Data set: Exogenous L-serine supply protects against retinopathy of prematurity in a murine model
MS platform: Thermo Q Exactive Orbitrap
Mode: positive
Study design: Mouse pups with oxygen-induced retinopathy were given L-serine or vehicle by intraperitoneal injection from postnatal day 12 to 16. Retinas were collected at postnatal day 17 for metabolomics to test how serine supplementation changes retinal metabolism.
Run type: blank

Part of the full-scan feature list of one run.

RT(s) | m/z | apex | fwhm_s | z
1254 | 258.916 | 6.7e3 | 15 | -
1258 | 340.865 | 5.9e3 | 30 | -
1260 | 122.071 | 6.2e3 | 43 | -
1260 | 238.963 | 6.0e3 | 52 | -
1260 | 126.066 | 6.0e3 | 48 | -
1260 | 94.066 | 5.9e3 | 17 | -
1261 | 314.885 | 1.1e4 | 62 | -
1261 | 239.997 | 9.8e3 | 17 | -
1261 | 73.065 | 5.9e3 | 51 | -
1263 | 231.065 | 8.5e3 | 268 | -
1263 | 338.922 | 5.9e3 | 23 | -
1264 | 105.954 | 3.9e4 | 52 | -
1264 | 112.087 | 1.2e4 | 46 | -
1265 | 145.014 | 2.4e4 | 22 | -
1265 | 360.851 | 6.5e3 | 14 | -
1267 | 74.109 | 1.2e4 | 35 | -
1267 | 128.980 | 7.6e3 | 32 | -
1267 | 136.112 | 5.7e3 | 12 | -
1268 | 280.899 | 8.1e3 | 72 | -
1268 | 320.884 | 6.2e3 | 30 | -
1268 | 279.902 | 6.0e3 | 61 | -
1270 | 162.929 | 4.5e4 | 64 | -
1270 | 131.118 | 3.8e4 | 39 | -
1270 | 74.085 | 1.2e4 | 73 | -
1270 | 380.857 | 9.5e3 | 45 | -
1270 | 382.315 | 7.8e3 | 57 | -
1270 | 200.073 | 6.0e3 | 30 | -
1271 | 278.902 | 3.8e4 | 110 | -
1271 | 164.930 | 2.9e4 | 59 | -
1271 | 140.959 | 2.2e4 | 68 | -
1271 | 242.907 | 1.2e4 | 66 | -
1271 | 433.330 | 7.5e3 | 130 | -
1271 | 356.879 | 7.0e3 | 72 | -
1271 | 156.961 | 6.5e3 | 44 | -
1272 | 264.037 | 5.9e3 | 46 | -
1272 | 150.055 | 5.7e3 | 25 | -
1274 | 230.049 | 2.4e4 | 257 | -
1274 | 145.013 | 2.0e4 | 18 | -
1275 | 240.918 | 3.2e4 | 61 | -
1275 | 324.921 | 1.3e4 | 57 | -
1275 | 251.031 | 1.2e4 | 69 | -
1275 | 166.086 | 6.4e3 | 15 | -
1275 | 285.007 | 6.1e3 | 10 | -
1275 | 122.008 | 5.9e3 | 30 | -
1275 | 183.101 | 5.9e3 | 15 | -
1275 | 159.113 | 5.7e3 | 5 | -
1276 | 137.984 | 1.8e4 | 197 | -
1276 | 353.935 | 8.9e3 | 303 | -
1276 | 262.900 | 7.3e3 | 55 | -
1276 | 97.065 | 7.1e3 | 123 | -
1276 | 302.880 | 6.9e3 | 55 | -
1276 | 266.074 | 6.0e3 | 55 | -
1276 | 273.013 | 5.7e3 | 37 | -
1276 | 224.048 | 5.5e3 | 65 | -
1278 | 218.936 | 3.6e4 | 70 | -
1278 | 144.950 | 2.5e4 | 40 | -
1278 | 136.950 | 2.4e4 | 70 | -
1278 | 203.955 | 9.3e3 | 72 | -
1278 | 298.929 | 7.9e3 | 96 | -
1278 | 296.917 | 7.0e3 | 34 | -
1278 | 192.159 | 6.2e3 | 90 | -
1278 | 357.146 | 5.9e3 | 25 | -
1278 | 78.985 | 5.6e3 | 22 | -
1279 | 243.206 | 5.9e3 | 11 | -
1281 | 338.869 | 8.9e3 | 68 | -
1282 | 164.920 | 1.1e4 | 64 | -
1282 | 304.935 | 6.6e3 | 61 | -
1282 | 88.457 | 5.8e3 | 76 | -
1282 | 181.118 | 5.6e3 | 50 | -
1283 | 242.972 | 3.6e4 | 81 | -
1283 | 307.027 | 3.5e4 | 275 | -
1283 | 264.954 | 2.6e4 | 59 | -
1283 | 128.927 | 9.5e3 | 43 | -
1283 | 242.914 | 7.3e3 | 51 | -
1283 | 130.958 | 7.0e3 | 39 | -
1283 | 378.861 | 7.0e3 | 55 | -
1283 | 316.284 | 6.3e3 | 80 | -
1283 | 185.117 | 6.3e3 | 121 | -
1283 | 250.079 | 6.2e3 | 23 | -
1283 | 280.263 | 5.7e3 | 11 | -
1285 | 300.884 | 2.8e4 | 61 | -
1285 | 374.857 | 1.1e4 | 29 | -
1285 | 299.964 | 7.0e3 | 21 | -
1285 | 138.055 | 6.2e3 | 10 | -
1285 | 242.105 | 6.1e3 | 52 | -
1286 | 280.910 | 8.3e3 | 43 | -
1286 | 402.898 | 6.4e3 | 26 | -
1286 | 229.143 | 5.6e3 | 12 | -
1287 | 322.866 | 1.2e4 | 62 | -
1287 | 246.076 | 7.3e3 | 72 | -
1287 | 125.090 | 6.4e3 | 44 | -
1287 | 122.071 | 5.7e3 | 68 | -
1289 | 203.052 | 1.7e4 | 66 | -
1289 | 186.911 | 1.7e4 | 51 | -
1289 | 308.885 | 1.5e4 | 48 | -
1289 | 360.851 | 7.0e3 | 28 | -
1289 | 84.662 | 6.8e3 | 26 | -
1290 | 268.893 | 2.9e4 | 48 | -
1290 | 264.888 | 5.8e3 | 45 | -
1290 | 109.076 | 5.6e3 | 33 | -
1292 | 164.995 | 1.2e4 | 66 | -
1292 | 78.356 | 6.8e3 | 51 | -
1293 | 230.053 | 3.6e4 | 272 | -
1293 | 145.014 | 2.4e4 | 15 | -
1293 | 380.874 | 1.6e4 | 36 | -
1293 | 446.846 | 7.4e3 | 34 | -
1293 | 258.916 | 5.7e3 | 34 | -
1294 | 202.933 | 1.8e4 | 57 | -
1294 | 158.117 | 7.5e3 | 116 | -
1294 | 304.946 | 5.7e3 | 41 | -
1296 | 191.139 | 2.1e4 | 15 | -
1296 | 226.904 | 8.9e3 | 36 | -
1297 | 222.907 | 5.6e3 | 43 | -
1298 | 311.261 | 6.2e3 | 71 | -
1298 | 153.091 | 5.7e3 | 91 | -
1300 | 138.091 | 7.2e3 | 206 | -
1300 | 191.073 | 6.6e3 | 44 | -
1300 | 274.273 | 6.1e3 | 46 | -
1301 | 110.060 | 5.9e3 | 25 | -
1304 | 145.013 | 2.3e4 | 33 | -
1304 | 294.876 | 1.3e4 | 11 | -
1304 | 365.048 | 1.2e4 | 40 | -
1304 | 234.910 | 8.0e3 | 18 | -
1304 | 338.840 | 7.5e3 | 17 | -
1304 | 93.041 | 7.1e3 | 50 | -
1304 | 236.899 | 6.2e3 | 8 | -
1304 | 299.019 | 5.7e3 | 11 | -
1305 | 297.021 | 4.4e4 | 26 | -
1305 | 218.895 | 3.1e4 | 15 | -
1305 | 316.858 | 1.3e4 | 14 | -
1305 | 256.891 | 1.3e4 | 18 | -
1305 | 180.903 | 1.2e4 | 18 | -
1305 | 293.062 | 9.1e3 | 48 | -
1305 | 258.946 | 8.7e3 | 21 | -
1305 | 137.107 | 6.4e3 | 11 | -
1305 | 181.118 | 5.8e3 | 15 | -
1305 | 259.190 | 5.8e3 | 114 | -
1307 | 178.903 | 1.8e4 | 12 | -
1307 | 406.804 | 7.7e3 | 8 | -
1307 | 340.833 | 7.7e3 | 8 | -
1307 | 332.952 | 7.6e3 | 26 | -
1307 | 235.169 | 7.3e3 | 201 | -
1307 | 202.885 | 6.5e3 | 24 | -
1307 | 267.108 | 6.0e3 | 52 | -
1308 | 323.001 | 1.8e4 | 51 | -
1308 | 234.869 | 1.5e4 | 10 | -
1308 | 300.840 | 1.2e4 | 13 | -
1308 | 216.867 | 8.4e3 | 8 | -
1308 | 280.928 | 8.3e3 | 22 | -
1308 | 202.891 | 7.3e3 | 10 | -
1308 | 284.837 | 7.2e3 | 13 | -
1308 | 194.876 | 6.5e3 | 8 | -
1309 | 200.893 | 4.1e4 | 49 | -
1309 | 282.839 | 3.6e4 | 11 | -
1309 | 178.873 | 1.7e4 | 8 | -
1309 | 284.866 | 1.6e4 | 14 | -
1309 | 144.951 | 1.5e4 | 7 | -
1309 | 74.108 | 1.2e4 | 64 | -
1309 | 404.777 | 1.1e4 | 8 | -
1309 | 338.805 | 9.3e3 | 8 | -
1309 | 328.865 | 7.7e3 | 25 | -
1309 | 444.770 | 7.6e3 | 6 | -
1309 | 390.801 | 6.3e3 | 8 | -
1309 | 240.886 | 6.1e3 | 8 | -
1309 | 246.023 | 5.7e3 | 8 | -
1309 | 124.112 | 5.5e3 | 39 | -
1311 | 322.831 | 3.7e4 | 11 | -
1311 | 87.092 | 3.5e4 | 178 | -
1311 | 388.803 | 2.7e4 | 13 | -
1311 | 428.795 | 2.1e4 | 13 | -
1311 | 494.767 | 1.8e4 | 15 | -
1311 | 308.855 | 1.4e4 | 46 | -
1311 | 510.742 | 8.9e3 | 6 | -
1311 | 324.829 | 8.2e3 | 10 | -
1311 | 304.247 | 6.1e3 | 89 | -
1311 | 176.147 | 5.6e3 | 39 | -
1312 | 366.821 | 6.3e3 | 8 | -
1314 | 105.954 | 4.2e4 | 64 | -
1314 | 478.793 | 3.1e4 | 33 | -
1314 | 144.950 | 2.4e4 | 33 | -
1314 | 96.928 | 2.2e4 | 35 | -
1314 | 74.085 | 1.2e4 | 61 | -
1314 | 144.895 | 9.7e3 | 42 | -
1314 | 266.053 | 7.6e3 | 49 | -
1314 | 145.133 | 6.4e3 | 102 | -
1315 | 412.821 | 4.4e4 | 39 | -
1315 | 138.919 | 3.7e4 | 44 | -
1315 | 268.863 | 1.4e4 | 44 | -
1315 | 163.075 | 6.9e3 | 224 | -
1315 | 78.356 | 6.4e3 | 60 | -
1315 | 546.801 | 5.6e3 | 7 | -
1316 | 224.912 | 2.2e4 | 44 | -
1316 | 518.786 | 1.9e4 | 32 | -
1316 | 330.876 | 1.4e4 | 36 | -
1316 | 436.840 | 1.2e4 | 22 | -
1316 | 600.732 | 9.7e3 | 15 | -
1316 | 524.820 | 9.7e3 | 19 | -
1316 | 146.931 | 6.9e3 | 33 | -
1316 | 414.820 | 6.1e3 | 22 | -
1316 | 184.180 | 5.7e3 | 15 | -
1318 | 128.980 | 2.3e4 | 14 | -
1318 | 584.758 | 1.8e4 | 28 | -
1318 | 540.794 | 7.2e3 | 25 | -
1318 | 564.838 | 6.2e3 | 22 | -
1319 | 568.783 | 2.4e4 | 22 | -
1319 | 80.954 | 1.6e4 | 28 | -
1319 | 440.837 | 1.5e4 | 25 | -
1319 | 608.776 | 1.2e4 | 19 | -
1319 | 502.837 | 1.2e4 | 32 | -
1319 | 346.850 | 6.4e3 | 44 | -
1319 | 648.819 | 6.2e3 | 17 | -
1319 | 229.143 | 5.7e3 | 26 | -
1321 | 446.845 | 3.9e4 | 18 | -
1321 | 502.812 | 3.2e4 | 22 | -
1321 | 318.899 | 3.0e4 | 21 | -
1321 | 208.938 | 2.7e4 | 22 | -
1321 | 552.809 | 1.8e4 | 18 | -
1321 | 314.902 | 1.7e4 | 21 | -
1321 | 296.917 | 1.5e4 | 24 | -
1321 | 424.863 | 1.4e4 | 18 | -
1321 | 674.747 | 1.3e4 | 19 | -
1321 | 658.773 | 9.2e3 | 21 | -
1321 | 592.802 | 8.5e3 | 17 | -
1321 | 586.820 | 8.2e3 | 21 | -
1321 | 570.846 | 5.6e3 | 11 | -
1321 | 399.346 | 5.6e3 | 25 | -
1321 | 225.195 | 5.5e3 | 44 | -
1322 | 312.891 | 1.2e4 | 38 | -
1322 | 420.866 | 7.7e3 | 17 | -
1322 | 354.894 | 6.9e3 | 21 | -
1322 | 508.846 | 6.2e3 | 12 | -
1323 | 74.085 | 1.1e4 | 79 | -
1325 | 334.873 | 2.9e4 | 32 | -
1325 | 486.838 | 2.5e4 | 21 | -
1325 | 418.855 | 2.1e4 | 29 | -
1325 | 128.926 | 1.7e4 | 28 | -
1325 | 252.889 | 1.6e4 | 43 | -
1325 | 145.930 | 1.3e4 | 43 | -
1325 | 690.722 | 1.2e4 | 21 | -
1325 | 486.864 | 1.0e4 | 19 | -
1325 | 359.239 | 9.6e3 | 37 | -
1325 | 624.750 | 9.4e3 | 25 | -
1325 | 608.802 | 7.1e3 | 19 | -
1325 | 398.846 | 7.1e3 | 18 | -
1325 | 630.784 | 6.9e3 | 11 | -
1325 | 171.099 | 6.9e3 | 49 | -
1325 | 780.711 | 6.8e3 | 12 | -
1326 | 402.881 | 1.6e4 | 21 | -
1326 | 292.881 | 1.2e4 | 36 | -
1326 | 358.853 | 7.8e3 | 28 | -
1326 | 670.802 | 6.9e3 | 17 | -
1326 | 454.832 | 5.7e3 | 8 | -
1328 | 114.111 | 8.2e3 | 164 | -
1328 | 109.076 | 5.9e3 | 53 | -
1328 | 180.159 | 5.7e3 | 7 | -
1328 | 480.856 | 5.7e3 | 17 | -
1329 | 144.063 | 9.7e3 | 104 | -
1329 | 374.827 | 8.9e3 | 21 | -
1329 | 434.829 | 8.8e3 | 40 | -
1329 | 306.059 | 6.9e3 | 11 | -
1329 | 518.812 | 6.3e3 | 33 | -
1330 | 150.055 | 5.9e3 | 28 | -
1330 | 396.873 | 5.9e3 | 36 | -
1330 | 136.112 | 5.8e3 | 60 | -
1332 | 206.024 | 1.0e4 | 55 | -
1332 | 120.982 | 7.3e3 | 22 | -
1332 | 142.086 | 5.5e3 | 48 | -
1333 | 534.760 | 1.2e4 | 17 | -
1333 | 186.918 | 7.6e3 | 43 | -
1333 | 374.856 | 6.7e3 | 31 | -
1333 | 134.117 | 6.5e3 | 48 | -
1333 | 84.662 | 6.5e3 | 43 | -
1333 | 293.115 | 5.8e3 | 94 | -
1334 | 350.847 | 1.5e4 | 43 | -
1334 | 324.859 | 1.2e4 | 43 | -
1334 | 456.812 | 9.5e3 | 19 | -
1334 | 83.050 | 6.5e3 | 82 | -
1337 | 146.948 | 1.0e4 | 42 | -
1337 | 144.896 | 8.0e3 | 32 | -
1337 | 332.952 | 5.8e3 | 17 | -
1339 | 390.831 | 9.2e3 | 32 | -
1339 | 105.045 | 6.5e3 | 43 | -
1339 | 151.123 | 6.0e3 | 19 | -
1340 | 242.878 | 7.0e3 | 80 | -
1340 | 406.804 | 6.1e3 | 19 | -
1341 | 75.056 | 6.1e3 | 29 | -
1341 | 382.315 | 5.9e3 | 29 | -
1343 | 84.912 | 1.8e4 | 32 | -
1343 | 218.907 | 1.0e4 | 45 | -
1343 | 231.046 | 5.9e3 | 25 | -
1343 | 150.026 | 5.6e3 | 19 | -
1344 | 284.866 | 1.7e4 | 51 | -
1344 | 418.978 | 1.2e4 | 19 | -
1344 | 300.840 | 8.9e3 | 32 | -
1344 | 127.123 | 7.0e3 | 6 | -
1344 | 184.180 | 5.9e3 | 15 | -
1344 | 349.073 | 5.8e3 | 32 | -
1344 | 216.867 | 5.8e3 | 15 | -
1346 | 185.068 | 2.1e4 | 15 | -
1346 | 86.909 | 8.7e3 | 33 | -
1346 | 223.024 | 7.6e3 | 12 | -
1347 | 247.042 | 2.0e4 | 19 | -
1347 | 337.032 | 1.5e4 | 18 | -
1347 | 297.040 | 1.3e4 | 25 | -
1347 | 368.980 | 7.3e3 | 15 | -
1348 | 231.068 | 2.9e4 | 21 | -
1348 | 207.050 | 2.4e4 | 21 | -
1348 | 313.014 | 1.8e4 | 19 | -
1348 | 191.102 | 1.8e4 | 21 | -
1348 | 353.006 | 1.5e4 | 22 | -
1348 | 115.087 | 8.9e3 | 47 | -
1348 | 112.076 | 6.5e3 | 32 | -
1348 | 442.997 | 6.2e3 | 11 | -
1348 | 340.833 | 6.2e3 | 39 | -
1348 | 328.988 | 5.7e3 | 15 | -
1350 | 199.090 | 1.0e4 | 23 | -
1351 | 218.895 | 3.0e4 | 99 | -
1351 | 129.102 | 2.9e4 | 26 | -
1351 | 434.952 | 7.1e3 | 18 | -
1351 | 94.065 | 6.9e3 | 65 | -
1352 | 177.108 | 1.0e4 | 18 | -
1352 | 403.004 | 1.0e4 | 23 | -
1352 | 156.961 | 6.5e3 | 18 | -
1352 | 458.970 | 5.8e3 | 11 | -
1354 | 175.077 | 4.6e4 | 14 | -
1354 | 144.951 | 2.3e4 | 37 | -
1355 | 202.885 | 7.5e3 | 63 | -
1357 | 234.869 | 8.6e3 | 77 | -
1358 | 177.123 | 2.8e4 | 27 | -
1358 | 88.456 | 6.5e3 | 75 | -
1358 | 173.128 | 5.7e3 | 59 | -
1359 | 213.074 | 2.6e4 | 26 | -
1359 | 157.108 | 1.3e4 | 19 | -
1359 | 322.866 | 7.4e3 | 26 | -
1359 | 221.837 | 6.1e3 | 32 | -
1359 | 235.056 | 5.9e3 | 15 | -
1359 | 224.048 | 5.5e3 | 19 | -
1361 | 127.098 | 1.7e4 | 95 | -
1361 | 114.103 | 1.4e4 | 21 | -
1361 | 112.087 | 1.2e4 | 44 | -
1361 | 171.099 | 6.7e3 | 12 | -
1361 | 179.090 | 6.5e3 | 8 | -
1361 | 229.090 | 6.4e3 | 14 | -
1361 | 137.107 | 6.0e3 | 93 | -
1362 | 167.103 | 4.5e4 | 25 | -
1362 | 184.130 | 4.1e4 | 25 | -
1362 | 138.105 | 3.8e4 | 27 | -
1362 | 197.100 | 3.2e4 | 26 | -
1362 | 219.082 | 1.3e4 | 21 | -
1362 | 187.131 | 1.3e4 | 30 | -
1362 | 223.082 | 1.2e4 | 23 | -
1362 | 98.060 | 9.5e3 | 38 | -
1362 | 188.175 | 7.6e3 | 27 | -
1363 | 122.084 | 1.9e4 | 26 | -
1363 | 219.108 | 1.4e4 | 21 | -
1363 | 207.108 | 1.4e4 | 25 | -
1363 | 280.928 | 1.2e4 | 105 | -
1363 | 136.102 | 9.1e3 | 27 | -
1363 | 84.663 | 7.8e3 | 50 | -
1363 | 75.076 | 7.7e3 | 30 | -
1363 | 172.169 | 5.8e3 | 11 | -
1365 | 180.903 | 1.2e4 | 61 | -
1365 | 122.110 | 6.4e3 | 8 | -
1365 | 229.116 | 6.0e3 | 15 | -
1365 | 83.086 | 5.9e3 | 45 | -
1366 | 185.172 | 3.2e4 | 21 | -
1366 | 195.087 | 6.7e3 | 95 | -
1368 | 74.108 | 1.2e4 | 55 | -
1368 | 126.066 | 6.4e3 | 50 | -
1368 | 150.026 | 5.6e3 | 21 | -
1369 | 175.077 | 4.2e4 | 11 | -
1369 | 185.082 | 2.2e4 | 19 | -
1369 | 146.948 | 7.2e3 | 21 | -
1370 | 186.133 | 8.1e3 | 22 | -
1370 | 221.837 | 6.2e3 | 8 | -
1370 | 190.137 | 6.0e3 | 14 | -
1372 | 256.891 | 1.3e4 | 98 | -
1373 | 158.117 | 6.2e3 | 22 | -
1374 | 242.907 | 7.1e3 | 134 | -
1376 | 178.902 | 1.8e4 | 77 | -
1376 | 320.242 | 7.6e3 | 83 | -
1376 | 148.060 | 7.0e3 | 36 | -
1376 | 340.894 | 5.6e3 | 52 | -
1377 | 164.128 | 5.8e3 | 30 | -
1377 | 171.099 | 5.7e3 | 29 | -
1377 | 242.913 | 5.5e3 | 21 | -
1379 | 258.946 | 1.1e4 | 102 | -
1379 | 244.190 | 9.1e3 | 55 | -
1379 | 138.055 | 7.0e3 | 26 | -
1381 | 316.858 | 1.4e4 | 106 | -
1383 | 156.101 | 6.2e3 | 26 | -
1383 | 246.155 | 5.7e3 | 41 | -
1384 | 112.095 | 7.9e3 | 157 | -
1384 | 78.356 | 6.8e3 | 76 | -
1384 | 156.149 | 5.7e3 | 23 | -
1385 | 324.146 | 6.9e3 | 243 | -
1385 | 97.040 | 6.4e3 | 123 | -
1385 | 110.060 | 5.5e3 | 33 | -
1387 | 134.117 | 7.2e3 | 51 | -
1387 | 316.284 | 6.6e3 | 25 | -
